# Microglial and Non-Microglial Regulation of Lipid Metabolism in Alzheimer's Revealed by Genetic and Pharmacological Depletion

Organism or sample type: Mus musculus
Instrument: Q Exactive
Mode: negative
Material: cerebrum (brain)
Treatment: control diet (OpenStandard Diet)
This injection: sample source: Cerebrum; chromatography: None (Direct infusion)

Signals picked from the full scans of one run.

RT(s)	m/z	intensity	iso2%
17	600.943	1.8e4	-
17	796.557	1.5e4	-
17	784.482	1.9e4	-
17	847.641	1.9e4	-
17	924.928	1.8e4	-
17	957.920	1.6e4	-
18	590.968	2.0e4	-
18	627.450	1.7e4	-
18	868.447	1.6e4	-
18	846.655	1.6e4	-
18	635.353	2.0e4	-
19	767.935	1.9e4	-
19	649.384	1.8e4	-
19	977.784	1.7e4	-
20	749.527	2.0e4	-
20	667.321	2.1e4	-
20	577.439	2.0e4	-
20	604.252	2.0e4	-
20	854.494	1.8e4	-
20	620.863	1.6e4	-
20	719.465	1.5e4	-
21	841.930	2.0e4	-
21	859.426	2.0e4	-
21	786.421	2.0e4	-
21	586.861	1.9e4	-
21	603.270	1.8e4	-
21	594.237	1.7e4	-
21	605.246	1.6e4	-
21	990.920	2.2e4	-
21	846.637	2.0e4	-
21	765.523	2.0e4	-
21	723.515	1.8e4	-
22	818.527	2.2e4	-
23	769.390	2.2e4	-
23	870.925	2.1e4	-
23	658.946	1.9e4	-
23	892.945	1.9e4	-
23	822.540	1.8e4	-
23	758.949	1.8e4	-
23	681.354	2.1e4	-
23	736.401	2.0e4	-
23	840.932	1.8e4	-
23	796.443	1.7e4	-
24	712.438	2.1e4	-
24	767.935	2.0e4	-
24	770.949	1.8e4	-
24	991.914	1.8e4	-
24	723.977	1.5e4	-
25	943.800	1.4e4	-
26	958.788	2.1e4	-
26	649.369	2.0e4	-
26	792.527	1.9e4	-
26	714.369	1.8e4	-
26	862.550	1.8e4	-
26	738.943	1.8e4	-
26	917.535	2.2e4	-
26	635.353	1.9e4	-
26	726.438	1.8e4	-
26	749.527	1.8e4	-
26	855.498	1.7e4	-
26	679.504	1.6e4	-
27	660.550	2.1e4	-
27	777.559	2.1e4	-
27	907.529	1.9e4	-
27	838.537	1.9e4	-
27	700.497	1.9e4	-
27	792.951	1.7e4	-
27	846.637	1.6e4	-
27	708.952	1.5e4	-
28	692.411	1.8e4	-
28	670.956	2.1e4	-
28	825.451	1.8e4	-
29	620.959	2.0e4	-
29	876.583	1.8e4	-
29	661.543	1.5e4	-
29	743.539	1.2e4	-
29	674.967	1.5e4	-
30	766.512	1.8e4	-
30	572.958	1.8e4	-
30	604.965	1.7e4	-
30	724.497	1.6e4	-
30	772.984	2.1e4	-
30	766.310	1.4e4	-
31	858.943	1.9e4	-
31	659.401	1.9e4	-
31	840.951	1.7e4	-
31	754.572	1.5e4	-
31	598.494	1.5e4	-
31	790.955	1.5e4	-
31	640.290	1.5e4	-
31	861.591	1.9e4	-
31	655.439	1.6e4	-
32	784.482	1.8e4	-
32	714.369	1.8e4	-
32	573.288	1.5e4	-
33	600.943	1.7e4	-
33	888.932	1.7e4	-
33	572.351	1.6e4	-
33	990.921	1.6e4	-
34	793.434	2.1e4	-
34	777.510	1.9e4	-
34	908.939	1.9e4	-
34	556.964	1.8e4	-
34	604.965	1.7e4	-
34	830.531	1.6e4	-
34	681.354	1.4e4	-
34	691.416	1.4e4	-
34	781.531	1.9e4	-
34	768.390	1.8e4	-
34	904.945	1.8e4	-
34	892.529	1.6e4	-
34	846.655	1.6e4	-
35	742.954	2.2e4	-
35	626.966	2.2e4	-
35	796.557	2.1e4	-
35	600.254	2.0e4	-
35	815.559	2.0e4	-
35	604.252	2.0e4	-
35	911.555	1.9e4	-
35	859.426	1.9e4	-
35	767.935	1.9e4	-
35	650.940	1.8e4	-
35	956.919	1.7e4	-
35	902.544	1.7e4	-
35	658.946	1.6e4	-
35	647.428	1.5e4	-
35	942.942	1.3e4	-
35	789.525	1.3e4	-
35	695.462	1.3e4	-
35	751.502	1.8e4	-
35	726.438	1.5e4	-
35	724.964	1.4e4	-
35	607.359	1.3e4	-
36	595.231	2.2e4	-
36	772.984	1.9e4	-
36	812.577	1.8e4	-
36	785.425	2.1e4	-
36	796.444	1.8e4	-
36	593.307	1.7e4	-
36	769.390	1.4e4	-
37	778.572	1.9e4	-
37	747.476	1.6e4	-
37	784.482	1.2e4	-
38	750.933	1.6e4	-
39	577.453	1.9e4	-
39	649.369	1.6e4	-
39	674.967	1.6e4	-
39	743.438	1.8e4	-
39	996.970	1.3e4	-
40	774.525	1.4e4	-
40	805.540	1.3e4	-
40	781.531	1.8e4	-
40	886.920	1.8e4	-
40	798.533	1.5e4	-
40	556.314	1.3e4	-
40	908.637	1.3e4	-
40	743.539	1.2e4	-
41	624.298	1.7e4	-
41	904.523	1.5e4	-
42	842.948	1.8e4	-
42	768.953	1.6e4	-
42	851.524	2.0e4	-
42	796.444	1.7e4	-
42	593.307	1.6e4	-
42	559.294	1.5e4	-
42	803.517	1.5e4	-
42	690.961	1.5e4	-
42	676.440	1.4e4	-
42	812.577	1.4e4	-
42	606.960	1.4e4	-
42	640.290	1.2e4	-
43	566.951	2.1e4	-
43	907.530	2.1e4	-
43	702.468	2.0e4	-
43	822.541	1.8e4	-
43	958.937	1.8e4	-
43	714.369	1.6e4	-
43	836.941	1.6e4	-
43	866.516	1.4e4	-
43	777.560	1.2e4	-
43	587.343	1.8e4	-
43	736.948	1.4e4	-
44	858.942	1.6e4	-
44	805.539	1.3e4	-
44	635.338	1.2e4	-
44	746.485	1.1e4	-
44	927.933	1.7e4	-
44	600.254	1.7e4	-
44	647.428	1.5e4	-
44	806.930	1.4e4	-
44	976.420	1.2e4	-
44	890.948	1.1e4	-
46	712.438	1.9e4	-
46	580.278	1.9e4	-
46	598.494	1.5e4	-
46	561.426	1.3e4	-
46	758.949	1.2e4	-
46	739.506	2.2e4	-
46	624.970	2.1e4	-
46	892.530	1.9e4	-
